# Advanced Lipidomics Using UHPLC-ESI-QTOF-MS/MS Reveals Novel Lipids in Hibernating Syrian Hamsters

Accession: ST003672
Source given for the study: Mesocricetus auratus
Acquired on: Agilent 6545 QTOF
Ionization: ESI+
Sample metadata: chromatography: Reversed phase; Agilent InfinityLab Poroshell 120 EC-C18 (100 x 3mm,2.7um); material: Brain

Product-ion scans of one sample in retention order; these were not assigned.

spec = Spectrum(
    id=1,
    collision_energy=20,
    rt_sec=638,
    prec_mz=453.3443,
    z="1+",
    mass_to_charge=[59.059, 80.950, 133.084, 209.166, 213.009, 228.160, 240.154, 435.333, 436.342, 453.342],
    rel=[0.09, 0.06, 0.06, 0.13, 0.09, 0.10, 0.07, 0.22, 0.05, 1.00]
)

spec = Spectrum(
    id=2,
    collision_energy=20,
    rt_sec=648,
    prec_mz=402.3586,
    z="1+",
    mass_to_charge=[59.059, 103.042, 157.010, 178.952, 200.988, 283.261, 295.279, 344.129, 386.194, 402.356],
    rel=[0.03, 0.03, 0.07, 0.02, 0.04, 1.00, 0.09, 0.04, 0.04, 0.49]
)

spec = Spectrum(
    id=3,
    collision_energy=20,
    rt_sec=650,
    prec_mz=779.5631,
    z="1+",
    mass_to_charge=[134.088, 207.136, 357.073, 380.955, 386.273, 497.306, 510.287, 523.320, 721.592, 779.563],
    rel=[0.04, 0.01, 0.01, 0.06, 0.04, 0.09, 0.02, 0.03, 0.05, 1.00]
)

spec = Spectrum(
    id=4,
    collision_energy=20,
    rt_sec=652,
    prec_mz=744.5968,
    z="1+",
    mass_to_charge=[60.084, 133.084, 184.073, 263.233, 274.208, 603.530, 604.545, 657.059, 660.849, 672.986],
    rel=[0.07, 0.07, 1.00, 0.05, 0.09, 0.04, 0.05, 0.10, 0.04, 0.04]
)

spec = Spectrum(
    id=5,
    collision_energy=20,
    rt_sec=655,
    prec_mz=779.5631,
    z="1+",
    mass_to_charge=[43.055, 60.081, 126.088, 162.134, 393.294, 394.301, 548.360, 557.107, 761.510, 779.565],
    rel=[0.04, 0.05, 0.04, 0.03, 0.02, 0.02, 0.03, 0.05, 0.02, 1.00]
)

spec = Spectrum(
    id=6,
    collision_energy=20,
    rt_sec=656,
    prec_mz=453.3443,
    mass_to_charge=[89.059, 96.082, 128.952, 133.084, 276.728, 322.247, 326.277, 371.156, 435.330, 453.345],
    rel=[0.07, 0.21, 0.13, 0.18, 0.07, 0.09, 0.10, 0.07, 0.36, 1.00]
)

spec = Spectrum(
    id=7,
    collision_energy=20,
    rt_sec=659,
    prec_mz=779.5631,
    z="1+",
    mass_to_charge=[87.079, 308.313, 323.295, 388.195, 394.294, 395.302, 523.328, 584.484, 768.583, 779.563],
    rel=[0.02, 0.03, 0.06, 0.01, 0.02, 0.03, 0.03, 0.03, 0.04, 1.00]
)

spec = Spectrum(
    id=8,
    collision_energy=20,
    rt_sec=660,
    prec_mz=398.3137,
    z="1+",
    mass_to_charge=[59.061, 148.953, 149.025, 185.011, 210.939, 214.982, 228.906, 230.993, 322.246, 340.256],
    rel=[1.00, 0.11, 0.12, 0.17, 0.13, 0.46, 0.16, 0.14, 0.33, 0.96]
)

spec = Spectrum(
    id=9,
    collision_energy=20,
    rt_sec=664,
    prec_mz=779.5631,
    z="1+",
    mass_to_charge=[184.071, 271.010, 386.280, 490.933, 497.314, 499.981, 638.557, 647.019, 670.320, 779.565],
    rel=[0.05, 0.09, 0.05, 0.03, 0.13, 0.07, 0.04, 0.08, 0.04, 1.00]
)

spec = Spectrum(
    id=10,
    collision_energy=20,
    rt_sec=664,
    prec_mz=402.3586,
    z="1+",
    mass_to_charge=[57.033, 59.062, 71.084, 147.101, 240.229, 241.232, 283.262, 402.356],
    rel=[0.05, 0.07, 0.07, 0.04, 0.04, 0.04, 1.00, 0.17]
)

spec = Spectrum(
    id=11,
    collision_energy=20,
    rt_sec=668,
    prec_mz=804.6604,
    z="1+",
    mass_to_charge=[81.069, 184.072, 369.328, 495.295, 523.989, 607.566, 619.563, 620.572, 746.606, 747.611],
    rel=[0.08, 0.36, 0.04, 0.06, 0.05, 0.02, 0.11, 0.02, 1.00, 0.23]
)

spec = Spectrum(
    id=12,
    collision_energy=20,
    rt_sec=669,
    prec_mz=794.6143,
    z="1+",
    mass_to_charge=[59.060, 237.076, 462.264, 576.352, 600.398, 653.549, 694.389, 794.610],
    rel=[0.02, 0.02, 0.01, 0.01, 0.01, 0.03, 0.01, 1.00]
)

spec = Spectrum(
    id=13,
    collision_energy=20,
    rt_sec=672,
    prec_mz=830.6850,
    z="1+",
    mass_to_charge=[59.061, 592.563, 754.618, 830.682],
    rel=[1.00, 0.02, 0.06, 0.10]
)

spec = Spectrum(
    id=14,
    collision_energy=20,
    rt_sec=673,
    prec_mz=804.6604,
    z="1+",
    mass_to_charge=[59.061, 102.130, 116.107, 184.073, 341.294, 349.257, 619.567, 625.285, 746.605, 747.612],
    rel=[0.19, 0.03, 0.03, 0.51, 0.04, 0.08, 0.11, 0.03, 1.00, 0.14]
)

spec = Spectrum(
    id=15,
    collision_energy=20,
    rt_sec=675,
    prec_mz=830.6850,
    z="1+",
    mass_to_charge=[59.061, 184.072, 754.625, 830.681],
    rel=[1.00, 0.03, 0.04, 0.06]
)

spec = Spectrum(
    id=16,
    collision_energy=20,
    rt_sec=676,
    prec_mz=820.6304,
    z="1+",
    mass_to_charge=[184.072, 309.280, 762.596, 820.628],
    rel=[0.01, 0.01, 0.01, 1.00]
)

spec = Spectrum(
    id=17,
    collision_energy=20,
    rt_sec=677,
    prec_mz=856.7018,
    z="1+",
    mass_to_charge=[59.061, 600.570, 618.582, 780.635, 856.695],
    rel=[1.00, 0.03, 0.05, 0.07, 0.07]
)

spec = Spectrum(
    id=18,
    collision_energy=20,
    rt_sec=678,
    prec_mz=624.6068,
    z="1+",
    mass_to_charge=[59.061],
    rel=[1.00]
)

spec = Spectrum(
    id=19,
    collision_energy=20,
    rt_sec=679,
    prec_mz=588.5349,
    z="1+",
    mass_to_charge=[59.062, 588.533],
    rel=[0.01, 1.00]
)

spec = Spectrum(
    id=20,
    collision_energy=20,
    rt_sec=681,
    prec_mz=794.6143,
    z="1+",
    mass_to_charge=[59.059, 228.985, 229.083, 327.176, 505.019, 653.551, 654.559, 714.968, 735.534, 794.610],
    rel=[0.03, 0.01, 0.02, 0.02, 0.01, 0.03, 0.01, 0.01, 0.03, 1.00]
)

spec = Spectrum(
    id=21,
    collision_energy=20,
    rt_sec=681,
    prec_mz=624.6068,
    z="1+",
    mass_to_charge=[59.061],
    rel=[1.00]
)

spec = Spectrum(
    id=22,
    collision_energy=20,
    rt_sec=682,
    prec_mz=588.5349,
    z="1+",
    mass_to_charge=[319.153, 588.534],
    rel=[0.01, 1.00]
)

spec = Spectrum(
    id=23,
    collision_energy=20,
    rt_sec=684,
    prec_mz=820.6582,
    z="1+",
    mass_to_charge=[184.073, 762.602, 763.604],
    rel=[0.25, 1.00, 0.11]
)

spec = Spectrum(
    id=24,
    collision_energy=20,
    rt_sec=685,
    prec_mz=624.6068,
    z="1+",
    mass_to_charge=[42.034, 59.061],
    rel=[0.02, 1.00]
)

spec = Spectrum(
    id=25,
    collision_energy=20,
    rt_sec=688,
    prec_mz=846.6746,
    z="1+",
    mass_to_charge=[184.073, 788.617, 789.620],
    rel=[0.22, 1.00, 0.11]
)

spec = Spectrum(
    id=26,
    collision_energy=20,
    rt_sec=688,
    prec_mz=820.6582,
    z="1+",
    mass_to_charge=[184.073, 762.601, 763.603],
    rel=[0.29, 1.00, 0.12]
)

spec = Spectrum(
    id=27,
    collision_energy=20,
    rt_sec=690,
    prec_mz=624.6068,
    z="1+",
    mass_to_charge=[42.033, 59.061, 252.267, 264.266],
    rel=[0.07, 1.00, 0.03, 0.03]
)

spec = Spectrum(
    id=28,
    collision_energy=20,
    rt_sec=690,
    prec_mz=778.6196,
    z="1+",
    mass_to_charge=[616.561, 778.616],
    rel=[0.01, 1.00]
)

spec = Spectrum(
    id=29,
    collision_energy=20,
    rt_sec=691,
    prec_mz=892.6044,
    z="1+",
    mass_to_charge=[590.559, 627.529, 751.523, 810.597, 811.601, 826.573, 892.602],
    rel=[0.02, 0.03, 0.06, 1.00, 0.20, 0.02, 0.40]
)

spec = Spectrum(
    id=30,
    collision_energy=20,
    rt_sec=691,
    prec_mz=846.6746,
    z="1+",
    mass_to_charge=[184.073, 788.618, 789.620],
    rel=[0.25, 1.00, 0.10]
)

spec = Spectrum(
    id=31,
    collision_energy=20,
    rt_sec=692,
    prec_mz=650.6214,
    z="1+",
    mass_to_charge=[59.061],
    rel=[1.00]
)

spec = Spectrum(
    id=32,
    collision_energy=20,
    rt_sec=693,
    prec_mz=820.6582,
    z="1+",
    mass_to_charge=[59.062, 184.073, 635.590, 762.600, 763.607],
    rel=[0.03, 0.30, 0.03, 1.00, 0.13]
)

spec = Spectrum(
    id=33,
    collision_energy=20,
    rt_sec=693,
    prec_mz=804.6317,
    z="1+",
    mass_to_charge=[59.060, 102.126, 589.052, 605.546, 619.561, 746.599, 804.633],
    rel=[0.02, 0.01, 0.01, 0.01, 0.01, 0.01, 1.00]
)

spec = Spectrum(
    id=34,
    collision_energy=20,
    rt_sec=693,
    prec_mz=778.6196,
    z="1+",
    mass_to_charge=[59.062, 73.029, 311.289, 352.319, 353.322, 390.271, 776.594, 778.617],
    rel=[0.01, 0.02, 0.01, 0.01, 0.01, 0.01, 0.01, 1.00]
)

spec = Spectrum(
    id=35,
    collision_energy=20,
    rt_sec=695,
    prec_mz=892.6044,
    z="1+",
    mass_to_charge=[146.983, 627.536, 683.306, 707.588, 751.524, 791.573, 810.598, 811.599, 892.597],
    rel=[0.06, 0.05, 0.02, 0.03, 0.08, 0.02, 1.00, 0.17, 0.27]
)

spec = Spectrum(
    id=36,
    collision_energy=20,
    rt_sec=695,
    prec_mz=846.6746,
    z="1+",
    mass_to_charge=[184.074, 788.618, 789.618],
    rel=[0.21, 1.00, 0.09]
)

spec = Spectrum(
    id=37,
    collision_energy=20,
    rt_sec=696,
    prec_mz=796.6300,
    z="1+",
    mass_to_charge=[59.060, 97.099, 486.337, 655.568, 796.627],
    rel=[0.02, 0.01, 0.01, 0.02, 1.00]
)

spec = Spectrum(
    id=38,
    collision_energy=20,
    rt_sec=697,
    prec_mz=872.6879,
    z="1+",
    mass_to_charge=[59.060, 184.073, 790.531, 814.631, 815.635],
    rel=[0.03, 0.36, 0.04, 1.00, 0.13]
)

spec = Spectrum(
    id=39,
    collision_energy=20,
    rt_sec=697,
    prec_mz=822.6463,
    mass_to_charge=[59.062, 142.118, 143.126, 184.072, 741.334, 764.601, 822.643],
    rel=[0.01, 0.01, 0.01, 0.01, 0.01, 0.01, 1.00]
)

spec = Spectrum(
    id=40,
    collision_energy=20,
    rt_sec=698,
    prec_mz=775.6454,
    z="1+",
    mass_to_charge=[59.061, 111.091, 594.580, 595.586, 613.595],
    rel=[1.00, 0.02, 0.03, 0.14, 0.31]
)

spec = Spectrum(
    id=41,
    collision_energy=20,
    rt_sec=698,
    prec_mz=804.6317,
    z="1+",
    mass_to_charge=[59.061, 184.072, 265.256, 291.309, 605.549, 606.554, 619.561, 642.605, 746.568, 804.632],
    rel=[1.00, 0.04, 0.03, 0.02, 0.67, 0.15, 0.03, 0.05, 0.34, 0.47]
)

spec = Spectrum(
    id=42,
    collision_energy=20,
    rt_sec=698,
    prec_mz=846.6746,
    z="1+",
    mass_to_charge=[184.072, 788.617, 789.617],
    rel=[0.31, 1.00, 0.10]
)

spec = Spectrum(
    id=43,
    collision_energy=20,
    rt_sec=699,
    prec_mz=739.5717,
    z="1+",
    mass_to_charge=[59.061, 60.062, 76.075, 97.100, 395.348, 483.390, 646.931, 696.472, 734.461, 739.570],
    rel=[0.16, 0.03, 0.01, 0.02, 0.02, 0.02, 0.03, 0.02, 0.01, 1.00]
)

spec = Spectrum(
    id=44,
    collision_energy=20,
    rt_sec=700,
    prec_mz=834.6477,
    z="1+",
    mass_to_charge=[59.060, 776.606, 834.644],
    rel=[0.01, 0.01, 1.00]
)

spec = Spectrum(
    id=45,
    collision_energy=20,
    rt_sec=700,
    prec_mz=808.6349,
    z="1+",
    mass_to_charge=[82.061, 262.253, 264.267, 610.592, 628.603, 629.603, 789.843, 790.652, 791.659, 808.626],
    rel=[0.01, 0.02, 0.03, 0.03, 0.11, 0.01, 0.01, 0.15, 0.02, 1.00]
)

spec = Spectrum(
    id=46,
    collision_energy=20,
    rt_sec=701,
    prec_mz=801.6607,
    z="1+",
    mass_to_charge=[59.061, 621.595, 638.608, 639.611],
    rel=[1.00, 0.03, 0.03, 0.09]
)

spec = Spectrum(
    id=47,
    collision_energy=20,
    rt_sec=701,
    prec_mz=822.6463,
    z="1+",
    mass_to_charge=[59.061, 206.019, 219.154, 523.464, 663.596, 681.580, 764.714, 818.130, 822.643],
    rel=[0.05, 0.01, 0.03, 0.01, 0.01, 0.01, 0.01, 0.01, 1.00]
)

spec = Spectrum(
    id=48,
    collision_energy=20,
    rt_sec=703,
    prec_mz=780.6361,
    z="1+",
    mass_to_charge=[59.060, 364.262, 390.274, 391.320, 417.335, 431.013, 639.572, 780.633],
    rel=[0.01, 0.01, 0.01, 0.01, 0.01, 0.01, 0.01, 1.00]
)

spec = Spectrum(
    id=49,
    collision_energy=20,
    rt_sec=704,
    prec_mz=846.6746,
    mass_to_charge=[59.060, 71.071, 184.072, 283.255, 660.599, 661.601, 788.617, 789.619, 798.926, 815.984],
    rel=[0.12, 0.03, 0.25, 0.03, 0.07, 0.13, 1.00, 0.15, 0.06, 0.03]
)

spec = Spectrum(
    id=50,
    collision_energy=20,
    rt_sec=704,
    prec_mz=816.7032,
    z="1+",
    mass_to_charge=[59.061, 184.073, 596.597, 654.668, 816.699],
    rel=[1.00, 0.06, 0.18, 0.03, 0.09]
)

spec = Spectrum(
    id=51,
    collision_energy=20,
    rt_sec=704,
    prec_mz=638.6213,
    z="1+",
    mass_to_charge=[59.061, 102.128],
    rel=[1.00, 0.03]
)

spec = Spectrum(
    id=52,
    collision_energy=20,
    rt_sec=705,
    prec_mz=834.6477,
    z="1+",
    mass_to_charge=[57.071, 59.062, 184.074, 467.091, 654.529, 725.091, 776.612, 834.643],
    rel=[0.01, 0.01, 0.01, 0.01, 0.01, 0.01, 0.01, 1.00]
)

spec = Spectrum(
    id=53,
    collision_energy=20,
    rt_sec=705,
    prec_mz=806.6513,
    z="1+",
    mass_to_charge=[59.060, 83.087, 184.074, 185.077, 201.160, 313.274, 552.272, 748.602, 753.003, 806.648],
    rel=[0.07, 0.04, 0.15, 0.03, 0.03, 0.02, 0.01, 0.01, 0.02, 1.00]
)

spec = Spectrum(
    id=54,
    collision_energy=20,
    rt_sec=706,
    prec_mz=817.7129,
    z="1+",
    mass_to_charge=[59.061, 166.120, 233.924, 352.284, 596.592, 597.600, 633.580, 637.650, 655.661, 759.651],
    rel=[1.00, 0.03, 0.04, 0.02, 0.03, 0.08, 0.42, 0.03, 0.04, 0.06]
)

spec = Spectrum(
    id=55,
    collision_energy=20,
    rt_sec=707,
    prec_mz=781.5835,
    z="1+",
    mass_to_charge=[44.049, 59.062, 314.253, 389.304, 390.309, 392.293, 393.295, 513.322, 640.575, 781.582],
    rel=[0.05, 0.04, 0.03, 0.35, 0.36, 0.18, 0.12, 0.05, 0.10, 1.00]
)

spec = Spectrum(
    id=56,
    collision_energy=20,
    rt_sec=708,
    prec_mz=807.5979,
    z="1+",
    mass_to_charge=[109.100, 184.072, 497.315, 507.381, 552.364, 645.595, 666.590, 698.436, 787.451, 807.595],
    rel=[0.01, 0.05, 0.01, 0.01, 0.02, 0.01, 0.01, 0.01, 0.01, 1.00]
)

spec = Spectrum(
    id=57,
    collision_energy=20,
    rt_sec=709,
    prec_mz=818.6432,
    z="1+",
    mass_to_charge=[59.062, 111.116, 354.294, 367.314, 518.410, 525.334, 633.520, 633.579, 634.582, 818.647],
    rel=[0.08, 0.04, 0.03, 0.02, 0.02, 0.02, 0.03, 0.46, 0.09, 1.00]
)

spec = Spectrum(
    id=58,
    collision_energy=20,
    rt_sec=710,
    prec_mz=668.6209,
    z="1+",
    mass_to_charge=[59.061, 102.127, 137.130, 141.051, 281.248, 283.262, 311.295, 372.978, 651.587, 668.618],
    rel=[0.20, 0.01, 0.03, 0.02, 0.03, 0.31, 0.25, 0.03, 0.03, 1.00]
)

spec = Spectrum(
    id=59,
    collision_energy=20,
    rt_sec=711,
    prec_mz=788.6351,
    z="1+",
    mass_to_charge=[59.061, 125.107, 184.072, 339.289, 367.322, 392.289, 589.557, 608.600, 626.608, 730.574],
    rel=[1.00, 0.04, 0.33, 0.19, 0.05, 0.14, 0.09, 0.11, 0.27, 0.23]
)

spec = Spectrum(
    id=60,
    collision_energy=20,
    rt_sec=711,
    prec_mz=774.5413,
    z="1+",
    mass_to_charge=[59.060, 184.073, 774.539],
    rel=[0.04, 1.00, 0.09]
)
